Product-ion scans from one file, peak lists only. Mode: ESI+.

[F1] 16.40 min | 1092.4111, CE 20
741.268 (100%)
723.258 (16%)
612.226 (28%)
603.189 (38%)
586.162 (19%)
498.183 (28%)
474.147 (31%)
373.135 (58%)
345.104 (31%)
244.093 (35%)

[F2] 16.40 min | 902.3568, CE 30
884.346 (42%)
867.320 (55%)
803.288 (36%)
787.330 (100%)
785.277 (35%)
769.320 (29%)
768.251 (38%)
688.261 (44%)
492.140 (47%)
438.129 (49%)

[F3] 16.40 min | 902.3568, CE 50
457.176 (48%)
392.124 (100%)
386.138 (43%)
370.144 (56%)
313.082 (56%)
311.066 (77%)
295.071 (70%)
281.056 (45%)
242.081 (42%)
242.045 (67%)

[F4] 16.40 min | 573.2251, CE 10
573.224 (100%)

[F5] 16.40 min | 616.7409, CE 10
616.740 (100%)
616.350 (2%)

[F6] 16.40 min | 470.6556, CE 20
470.655 (100%)
462.652 (3%)
462.151 (10%)
461.650 (25%)
453.209 (6%)
447.652 (2%)
427.245 (6%)
421.121 (7%)
413.142 (5%)
187.119 (2%)

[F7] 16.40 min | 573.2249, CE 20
573.224 (100%)
564.220 (1%)
556.208 (1%)
555.706 (2%)
524.192 (2%)
523.690 (5%)
480.693 (1%)
480.193 (3%)
394.169 (1%)
187.071 (1%)

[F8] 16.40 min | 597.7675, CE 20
490.233 (18%)
489.230 (98%)
446.152 (24%)
418.193 (59%)
289.151 (88%)
271.140 (17%)
232.129 (24%)
175.108 (100%)
118.086 (78%)
72.081 (71%)

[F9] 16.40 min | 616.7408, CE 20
616.740 (100%)
608.237 (1%)
607.735 (2%)
567.708 (2%)
567.206 (4%)
480.193 (1%)

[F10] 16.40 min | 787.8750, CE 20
746.356 (28%)
646.312 (24%)
645.308 (100%)
627.297 (21%)
526.251 (23%)
249.108 (35%)
231.098 (54%)
184.073 (53%)
120.066 (24%)
102.055 (23%)

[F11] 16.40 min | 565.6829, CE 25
565.683 (25%)
492.149 (18%)
432.122 (100%)
375.109 (17%)
268.129 (8%)
240.134 (11%)
166.086 (6%)
120.081 (44%)
72.081 (17%)
70.028 (7%)

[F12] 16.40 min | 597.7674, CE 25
489.230 (45%)
428.141 (17%)
418.193 (27%)
289.151 (54%)
271.140 (19%)
232.129 (22%)
175.108 (100%)
129.102 (26%)
118.086 (80%)
72.081 (81%)

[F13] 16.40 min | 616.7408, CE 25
616.740 (100%)
608.237 (2%)
607.735 (4%)
568.209 (2%)
567.708 (9%)
567.206 (19%)
558.201 (2%)
480.694 (2%)
480.193 (5%)
72.081 (2%)

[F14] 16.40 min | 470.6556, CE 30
470.655 (76%)
462.151 (45%)
453.209 (23%)
448.154 (41%)
447.652 (91%)
421.121 (100%)
413.142 (43%)
404.137 (25%)
271.141 (19%)
72.081 (37%)

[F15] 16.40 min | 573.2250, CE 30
573.224 (100%)
524.192 (41%)
523.690 (88%)
480.193 (35%)
430.658 (21%)
394.168 (28%)
187.071 (26%)
159.076 (36%)
141.066 (22%)
72.081 (43%)

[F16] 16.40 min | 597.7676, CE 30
489.230 (19%)
289.151 (37%)
271.140 (18%)
232.129 (19%)
175.108 (100%)
172.072 (17%)
129.102 (40%)
118.086 (86%)
102.055 (24%)
72.081 (99%)

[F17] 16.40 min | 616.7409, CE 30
616.740 (100%)
607.735 (10%)
567.708 (35%)
567.206 (76%)
558.201 (12%)
480.193 (20%)
394.169 (12%)
145.061 (17%)
102.055 (18%)
72.081 (22%)

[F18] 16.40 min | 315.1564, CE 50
277.096 (51%)
251.080 (68%)
233.070 (79%)
207.054 (100%)
189.043 (28%)
181.038 (20%)
163.027 (65%)
161.064 (31%)
89.059 (24%)
84.959 (24%)

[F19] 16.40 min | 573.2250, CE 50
187.071 (17%)
159.076 (39%)
141.066 (56%)
124.039 (24%)
120.081 (54%)
102.055 (60%)
96.044 (20%)
86.096 (18%)
84.044 (49%)
72.081 (100%)

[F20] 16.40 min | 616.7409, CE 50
145.061 (28%)
129.102 (18%)
120.081 (43%)
118.086 (18%)
117.066 (45%)
102.055 (96%)
86.096 (30%)
84.044 (56%)
72.081 (97%)
60.044 (100%)

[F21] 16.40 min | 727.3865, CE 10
727.386 (100%)
536.756 (1%)

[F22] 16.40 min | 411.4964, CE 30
394.169 (7%)
187.071 (6%)
159.077 (8%)
145.061 (14%)
141.066 (6%)
120.081 (7%)
117.066 (21%)
102.055 (11%)
72.081 (50%)
60.045 (100%)

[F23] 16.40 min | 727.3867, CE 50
310.137 (8%)
254.148 (9%)
213.084 (10%)
209.101 (7%)
155.079 (40%)
127.084 (16%)
110.068 (42%)
86.093 (13%)
72.077 (8%)
70.062 (100%)

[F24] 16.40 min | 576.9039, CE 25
540.256 (10%)
539.922 (22%)
539.587 (27%)
488.564 (18%)
488.229 (21%)
263.139 (43%)
155.081 (11%)
110.071 (10%)
86.096 (25%)
70.065 (100%)

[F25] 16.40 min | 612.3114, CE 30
264.142 (9%)
263.139 (70%)
213.087 (11%)
186.124 (10%)
110.071 (71%)
88.039 (17%)
87.055 (8%)
86.096 (8%)
72.081 (22%)
70.065 (100%)

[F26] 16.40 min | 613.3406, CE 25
613.340 (100%)

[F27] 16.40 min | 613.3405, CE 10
613.340 (100%)

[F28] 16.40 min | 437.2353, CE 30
437.236 (100%)
334.759 (1%)
259.277 (1%)
222.874 (1%)
197.175 (1%)
147.858 (1%)
130.065 (1%)
90.977 (3%)
80.948 (6%)
64.977 (1%)

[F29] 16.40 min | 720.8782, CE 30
710.416 (16%)
709.914 (20%)
632.877 (18%)
577.274 (20%)
527.740 (23%)
264.141 (17%)
263.137 (100%)
110.069 (43%)
72.078 (19%)
70.063 (71%)

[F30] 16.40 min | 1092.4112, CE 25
474.146 (40%)
373.135 (59%)
345.103 (95%)
244.092 (100%)
240.133 (43%)
231.060 (32%)
226.082 (35%)
185.055 (40%)
166.086 (33%)
72.080 (38%)

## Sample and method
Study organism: Homo sapiens
Study: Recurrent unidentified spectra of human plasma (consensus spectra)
